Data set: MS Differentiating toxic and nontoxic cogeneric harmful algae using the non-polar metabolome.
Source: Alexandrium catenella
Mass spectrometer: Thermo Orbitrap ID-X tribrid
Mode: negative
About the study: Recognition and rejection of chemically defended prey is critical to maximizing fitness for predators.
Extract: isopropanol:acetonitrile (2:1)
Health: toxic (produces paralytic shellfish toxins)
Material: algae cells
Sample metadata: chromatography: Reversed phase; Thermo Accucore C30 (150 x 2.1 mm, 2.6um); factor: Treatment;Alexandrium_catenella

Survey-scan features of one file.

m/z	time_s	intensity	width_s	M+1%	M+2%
268.801	45	3.8e5	3	-	-
257.897	45	3.8e5	5	-	-
266.865	45	3.5e5	5	-	-
264.868	45	3.3e5	4	-	-
482.860	45	3.3e5	5	40	52
312.857	45	3.1e5	5	22	43
248.865	45	3.1e5	4	22	-
266.804	45	2.8e5	3	-	-
217.938	45	2.7e5	5	21	36
269.892	45	2.6e5	6	-	-
446.835	45	2.5e5	4	32	94
206.908	45	2.5e5	6	-	-
456.864	45	2.2e5	4	23	90
322.825	45	2.2e5	4	-	-
270.799	45	2.1e5	4	-	-
326.820	45	1.9e5	4	-	-
208.906	45	1.9e5	6	-	-
342.883	45	1.9e5	5	-	-
438.803	45	1.9e5	4	-	-
271.889	45	1.9e5	6	-	-
481.863	45	1.8e5	4	-	-
163.002	45	1.7e5	7	-	-
392.810	45	1.6e5	4	-	-
356.852	45	1.6e5	4	-	-
450.830	45	1.5e5	4	-	-
233.845	45	1.5e5	4	-	-
336.849	45	1.5e5	3	-	-
268.862	45	1.4e5	5	-	-
312.797	45	1.4e5	3	-	-
436.806	45	1.4e5	4	-	-
360.847	45	1.4e5	5	-	-
394.807	45	1.4e5	3	-	-
384.778	45	1.3e5	3	-	-
448.893	45	1.2e5	6	-	-
254.839	45	1.2e5	3	-	-
572.841	45	1.2e5	4	-	-
328.756	45	1.1e5	3	-	-
220.932	45	1.1e5	6	-	-
400.842	45	1.1e5	4	-	-
562.812	45	1.1e5	4	-	-
428.775	45	1.1e5	4	-	-
430.772	45	1.0e5	4	-	-
152.883	45	1.0e5	3	-	-
370.815	45	1.0e5	4	-	-
296.851	45	9.9e4	5	-	-
283.915	45	9.9e4	4	-	-
409.935	45	9.6e4	6	-	-
364.721	45	9.6e4	4	-	-
159.905	45	9.6e4	7	-	-
426.838	45	9.5e4	5	-	-
370.876	46	3.7e5	6	23	20
490.892	46	3.3e5	6	44	70
289.949	46	2.9e5	5	-	-
150.947	46	2.4e5	6	-	-
314.794	46	2.4e5	4	-	-
472.831	46	2.4e5	4	-	-
502.857	46	2.3e5	5	-	-
215.033	46	2.2e5	8	-	-
494.826	46	2.0e5	5	40	44
358.850	46	2.0e5	6	-	-
474.828	46	1.4e5	5	-	-
392.871	46	1.4e5	5	-	-
201.951	46	1.4e5	5	-	-
514.823	46	1.2e5	4	-	-
272.796	46	1.1e5	3	-	-
438.864	46	1.1e5	6	-	-
210.842	46	1.0e5	4	-	-
165.940	46	2.6e5	7	-	-
434.869	46	2.3e5	6	-	-
342.943	46	1.4e5	9	-	-
222.969	46	1.3e5	6	-	-
470.834	46	1.3e5	6	-	-
154.970	46	1.2e5	6	-	-
298.849	46	1.1e5	5	-	-
238.835	46	1.1e5	4	-	-
586.810	46	1.0e5	5	-	-
216.981	47	4.5e5	8	-	-
939.642	47	1.8e5	8	-	-
243.099	47	1.6e5	9	-	-
456.925	47	1.4e5	9	-	-
232.998	47	1.1e5	8	-	-
560.875	47	1.0e5	6	-	-
207.949	47	1.0e5	4	-	-
494.886	47	9.7e4	7	-	-
181.017	48	3.5e5	11	-	-
454.927	48	3.0e5	8	-	-
167.002	48	2.7e5	11	-	-
265.039	48	1.4e5	11	-	-
558.878	48	1.2e5	7	-	-
295.119	48	4.2e5	13	-	-
237.044	48	3.7e5	7	-	-
266.044	48	3.5e5	4	-	-
351.075	48	3.4e5	9	-	-
326.065	48	3.0e5	6	-	-
310.070	48	2.4e5	8	-	-
258.062	48	2.4e5	11	-	-
500.920	48	2.3e5	8	47	52
294.039	48	1.9e5	6	-	-
268.041	48	1.3e5	4	-	-
230.997	48	1.2e5	8	-	-
345.147	48	1.1e5	6	-	-
276.954	48	1.0e5	9	-	-
173.030	49	4.3e5	14	-	-
163.840	49	3.7e5	3	-	-
220.098	49	2.8e5	5	-	-
307.096	49	2.7e5	4	-	-
347.126	49	1.9e5	6	-	-
293.080	49	1.9e5	6	-	-
407.112	49	1.4e5	6	-	-
187.083	49	1.4e5	10	-	-
457.164	49	1.4e5	8	-	-
381.114	49	1.3e5	7	-	-
467.160	49	1.3e5	8	-	-
313.130	49	1.2e5	9	-	-
216.994	49	1.1e5	11	-	-
328.062	49	1.1e5	7	-	-
441.133	49	1.1e5	4	-	-
293.117	49	1.1e5	3	-	-
212.057	49	1.0e5	11	-	-
298.138	49	1.0e5	8	-	-
393.150	49	1.0e5	6	-	-
339.121	49	9.9e4	4	-	-
379.116	49	4.4e5	6	-	-
332.150	49	4.4e5	4	-	-
341.124	49	4.3e5	6	17	-
371.127	49	3.6e5	6	-	-
165.022	49	3.1e5	8	-	-
391.153	49	2.8e5	6	-	-
419.148	49	2.4e5	6	-	-
415.138	49	2.4e5	5	-	-
497.335	49	2.1e5	9	-	-
407.148	49	2.1e5	6	-	-
335.150	49	2.0e5	8	-	-
349.142	49	2.0e5	6	-	-
349.106	49	1.9e5	6	-	-
335.127	49	1.9e5	6	-	-
351.121	49	1.8e5	6	-	-
375.121	49	1.8e5	5	-	-
333.111	49	1.7e5	6	-	-
375.158	49	1.6e5	6	-	-
365.137	49	1.5e5	6	-	-
399.122	49	1.4e5	7	-	-
403.117	49	1.4e5	6	-	-
321.111	49	1.4e5	7	-	-
361.106	49	1.3e5	6	-	-
262.914	49	1.3e5	7	-	-
223.098	49	1.3e5	9	-	-
347.090	49	1.1e5	4	-	-
499.175	49	1.1e5	7	-	-
196.025	49	1.1e5	3	-	-
280.047	49	1.1e5	4	-	-
363.145	49	1.0e5	8	-	-
369.111	49	1.0e5	5	-	-
192.067	50	3.4e5	4	-	-
423.143	50	3.1e5	7	-	-
209.834	50	3.0e5	6	-	-
158.846	50	2.8e5	7	-	-
323.127	50	1.8e5	6	-	-
387.121	50	1.8e5	7	-	-
297.869	50	1.8e5	6	-	-
299.866	50	1.7e5	8	-	-
445.163	50	1.7e5	7	-	-
451.211	50	1.6e5	7	-	-
425.159	50	1.6e5	4	-	-
433.118	50	1.6e5	8	-	-
319.095	50	1.5e5	7	-	-
433.164	50	1.4e5	8	-	-
409.127	50	1.3e5	7	-	-
317.116	50	1.3e5	6	-	-
292.120	50	1.3e5	6	-	-
417.169	50	1.3e5	7	-	-
435.143	50	1.2e5	5	-	-
747.316	50	1.2e5	10	-	-
260.916	50	1.1e5	3	-	-
351.158	50	1.1e5	5	-	-
447.143	50	1.1e5	6	-	-
373.124	50	1.1e5	7	-	-
284.134	50	1.0e5	12	-	-
395.148	50	9.9e4	3	-	-
323.090	50	9.7e4	4	-	-
408.125	50	9.7e4	4	-	-
291.101	50	9.4e4	7	-	-
406.128	50	3.1e5	5	-	-
381.168	50	2.4e5	6	-	-
373.142	50	2.1e5	7	-	-
421.164	50	2.1e5	7	-	-
451.138	50	2.0e5	7	-	-
731.320	50	2.0e5	6	-	-
279.124	50	1.7e5	8	-	-
435.216	50	1.6e5	7	-	-
203.799	50	1.5e5	6	-	-
303.101	50	1.3e5	7	-	-
365.118	50	1.2e5	6	-	-
309.111	50	1.0e5	4	-	-
161.850	50	1.0e5	4	-	-
461.195	50	1.0e5	6	-	-
441.169	50	1.0e5	3	-	-
180.859	50	9.6e4	6	-	-
181.087	50	9.5e4	13	-	-
370.151	51	5.1e5	4	18	-
363.121	51	2.9e5	7	-	-
353.137	51	2.3e5	6	-	-
338.125	51	2.3e5	4	-	-
265.109	51	2.2e5	9	-	-
507.157	51	2.1e5	8	-	-
437.195	51	2.1e5	6	-	-
343.139	51	2.0e5	8	-	-
463.211	51	1.7e5	4	-	-
343.116	51	1.6e5	4	-	-
238.072	51	1.6e5	8	-	-
405.169	51	1.5e5	7	-	-
435.180	51	1.5e5	8	-	-
160.983	51	1.5e5	9	-	-
463.175	51	1.5e5	7	-	-
363.158	51	1.4e5	7	-	-
477.190	51	1.4e5	6	-	-
495.238	51	1.4e5	6	-	-
385.142	51	1.4e5	6	-	-
283.119	51	1.4e5	8	-	-
419.184	51	1.4e5	6	-	-
381.155	51	1.3e5	8	-	-
429.169	51	1.3e5	7	-	-
253.109	51	1.3e5	9	-	-
485.196	51	1.2e5	8	-	-
237.114	51	1.2e5	7	-	-
355.132	51	1.1e5	8	-	-
337.129	51	1.1e5	9	-	-
481.140	51	1.1e5	6	-	-
433.127	51	1.1e5	5	-	-
453.227	51	1.0e5	5	-	-
352.140	51	6.3e5	6	19	-
415.153	51	3.4e5	6	36	35
483.149	51	3.1e5	6	-	-
393.169	51	2.7e5	6	-	-
407.184	51	2.6e5	6	-	-
343.131	51	2.6e5	7	-	-
259.119	51	2.5e5	8	-	-
379.153	51	2.5e5	6	-	-
393.132	51	2.4e5	5	-	-
331.095	51	2.3e5	7	-	-
337.166	51	2.3e5	8	-	-
157.863	51	2.3e5	7	-	-
361.142	51	2.3e5	6	-	-
421.200	51	2.2e5	6	-	-
387.158	51	2.2e5	6	-	-
243.124	51	2.2e5	6	-	-
381.132	51	2.2e5	8	-	-
483.180	51	2.1e5	7	-	-
433.145	51	2.0e5	6	-	-
409.164	51	2.0e5	6	-	-
365.173	51	1.9e5	6	-	-
407.103	51	1.9e5	6	-	-
757.344	51	1.7e5	9	-	-
473.196	51	1.7e5	4	-	-
424.183	51	1.7e5	9	-	-
377.137	51	1.7e5	9	-	-
395.127	51	1.7e5	4	-	-
361.165	51	1.7e5	10	-	-
359.126	51	1.6e5	6	-	-
449.195	51	1.6e5	7	-	-
292.083	51	1.6e5	6	-	-
395.184	51	1.5e5	7	-	-
355.140	51	1.5e5	8	-	-
301.085	51	1.5e5	7	-	-
249.114	51	1.4e5	9	-	-
337.142	51	1.4e5	6	-	-
517.186	51	1.4e5	8	-	-
493.222	51	1.4e5	4	-	-
519.157	51	1.3e5	4	-	-
431.185	51	1.3e5	6	-	-
509.154	51	1.3e5	7	-	-
433.200	51	1.3e5	6	-	-
357.155	51	1.2e5	9	-	-
219.846	51	1.2e5	7	-	-
395.166	51	1.2e5	5	-	-
489.190	51	1.2e5	8	-	-
339.145	51	1.2e5	9	-	-
697.315	51	1.2e5	9	-	-
467.206	51	1.2e5	7	-	-
311.104	51	1.1e5	7	-	-
287.104	51	1.1e5	11	-	-
439.211	51	1.1e5	8	-	-
235.098	51	1.1e5	9	-	-
409.101	51	1.1e5	7	-	-
307.119	51	1.1e5	7	-	-
221.889	51	1.0e5	5	-	-
379.189	51	1.0e5	6	-	-
401.137	51	1.0e5	6	-	-
663.354	51	1.0e5	11	-	-
375.139	51	9.7e4	7	-	-
431.148	52	6.0e5	6	-	-
359.150	52	4.6e5	7	-	-
255.823	52	3.0e5	8	-	-
227.060	52	2.8e5	9	-	-
509.165	52	2.4e5	7	-	-
293.140	52	2.2e5	8	-	-
353.160	52	2.0e5	8	-	-
421.127	52	2.0e5	6	-	-
229.091	52	1.9e5	7	-	-
351.145	52	1.9e5	9	-	-
236.097	52	1.8e5	8	-	-
425.182	52	1.8e5	10	-	-
369.155	52	1.7e5	4	-	-
535.152	52	1.7e5	6	-	-
367.176	52	1.6e5	4	-	-
173.435	52	1.6e5	8	-	-
221.119	52	1.6e5	9	-	-
200.999	52	1.5e5	8	-	-
425.174	52	1.5e5	7	-	-
949.671	52	1.4e5	13	-	-
405.156	52	1.4e5	7	-	-
267.124	52	1.4e5	13	-	-
377.174	52	1.3e5	7	-	-
459.180	52	1.3e5	7	-	-
375.181	52	1.3e5	8	-	-
447.180	52	1.3e5	6	-	-
397.164	52	1.3e5	7	-	-
308.078	52	1.3e5	6	-	-
742.353	52	1.3e5	9	-	-
162.842	52	1.3e5	7	-	-
763.310	52	1.2e5	7	-	-
471.180	52	1.2e5	8	-	-
501.191	52	1.2e5	7	-	-
156.866	52	1.2e5	7	-	-
409.200	52	1.2e5	7	-	-
453.190	52	1.2e5	8	-	-
715.325	52	1.2e5	7	-	-
367.140	52	1.1e5	8	-	-
220.054	52	1.1e5	5	-	-
423.216	52	1.1e5	6	-	-
421.143	52	1.1e5	6	-	-
443.185	52	1.1e5	7	-	-
451.198	52	1.1e5	8	-	-
409.151	52	1.1e5	6	-	-
243.756	52	1.0e5	7	-	-
339.077	52	1.0e5	6	-	-
311.150	53	3.1e5	7	-	-
467.154	53	2.7e5	8	-	-
319.155	53	2.7e5	7	-	-
309.135	53	2.6e5	8	-	-
403.153	53	2.5e5	7	-	-
493.185	53	2.4e5	7	-	-
195.103	53	2.1e5	7	-	-
154.869	53	1.8e5	6	-	-
259.817	53	1.6e5	5	-	-
379.176	53	1.5e5	8	-	-
164.839	53	1.5e5	7	-	-
239.761	53	1.5e5	6	-	-
779.305	53	1.5e5	4	-	-
255.124	53	1.4e5	8	-	-
377.160	53	1.4e5	9	-	-
411.166	53	1.3e5	6	-	-
379.108	53	1.3e5	6	-	-
251.129	53	1.2e5	9	-	-
213.113	53	1.2e5	6	-	-
241.758	53	1.1e5	4	-	-
393.155	53	1.1e5	9	-	-
365.160	53	1.1e5	10	-	-
421.187	53	1.1e5	6	-	-
479.243	53	1.1e5	6	-	-
385.187	53	1.1e5	4	-	-
733.328	53	1.1e5	5	-	-
348.110	53	1.1e5	7	-	-
281.140	53	1.1e5	4	-	-
481.185	53	1.1e5	7	-	-
391.189	53	1.0e5	6	-	-
237.081	53	1.0e5	7	-	-
469.201	53	1.0e5	3	-	-
437.232	53	1.0e5	4	-	-
399.158	53	1.0e5	3	-	-
537.149	53	9.9e4	5	-	-
466.186	53	9.9e4	5	-	-
277.108	53	9.6e4	7	-	-
257.820	53	3.1e5	8	-	-
273.125	53	2.1e5	6	-	-
347.150	53	1.4e5	8	-	-
323.150	53	1.4e5	14	-	-
455.185	53	1.3e5	8	-	-
299.150	53	1.2e5	4	-	-
331.155	53	1.1e5	7	-	-
317.139	53	1.1e5	8	-	-
169.087	53	1.1e5	10	-	-
307.155	53	1.0e5	11	-	-
699.331	53	1.0e5	4	-	-
202.996	53	9.7e4	3	-	-
677.333	54	1.9e5	15	51	-
432.151	54	1.7e5	7	-	-
291.124	54	1.6e5	10	-	-
726.358	54	1.5e5	13	-	-
163.897	54	1.5e5	13	-	-
187.098	54	1.4e5	8	-	-
360.153	54	1.4e5	7	-	-
383.171	54	1.2e5	8	-	-
1017.507	54	1.1e5	12	-	-
395.171	54	1.1e5	8	-	-
713.310	54	1.1e5	6	-	-
241.108	54	1.1e5	9	-	-
197.082	54	9.8e4	11	-	-
741.349	54	2.6e5	10	-	-
167.834	54	2.6e5	5	-	-
